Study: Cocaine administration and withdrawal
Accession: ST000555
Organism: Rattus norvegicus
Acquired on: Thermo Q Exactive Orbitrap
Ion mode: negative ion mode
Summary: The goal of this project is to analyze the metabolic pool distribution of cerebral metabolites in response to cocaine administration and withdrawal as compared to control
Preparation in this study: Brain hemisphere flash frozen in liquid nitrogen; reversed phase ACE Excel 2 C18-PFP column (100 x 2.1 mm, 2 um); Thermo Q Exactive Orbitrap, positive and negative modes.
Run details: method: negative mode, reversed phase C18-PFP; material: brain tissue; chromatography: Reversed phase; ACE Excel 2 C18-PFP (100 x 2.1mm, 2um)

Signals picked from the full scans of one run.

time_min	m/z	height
1.44	190.1	7.1e3
1.44	399.2	6.7e3
1.44	341.1	5.9e3
1.44	281.2	5.7e3
1.44	267.1	5.5e3
1.44	553.9	2.0e4
1.44	404.1	1.6e4
1.44	173.1	5.9e3
1.44	553.3	5.8e3
1.45	381.2	1.8e4
1.46	528.8	1.5e4
1.46	461.3	1.3e4
1.46	547.3	6.0e3
1.46	592.8	1.2e4
1.46	146.1	8.3e3
1.46	316.1	8.1e3
1.46	459.3	7.4e3
1.46	622.2	7.0e3
1.46	302.1	6.8e3
1.46	88.0	6.3e3
1.47	489.9	1.4e4
1.47	515.1	8.4e3
1.47	125.1	6.8e3
1.47	231.1	6.1e3
1.48	204.1	2.6e4
1.48	454.2	1.7e4
1.48	290.1	1.1e4
1.48	641.9	9.7e3
1.48	489.4	6.3e3
1.48	237.1	5.7e3
1.49	769.0	1.2e4
1.49	400.2	1.1e4
1.49	317.2	8.2e3
1.49	482.1	6.2e3
1.50	453.3	1.2e4
1.50	206.1	1.2e4
1.50	224.0	1.1e4
1.50	272.2	9.6e3
1.50	469.6	8.4e3
1.50	484.0	8.3e3
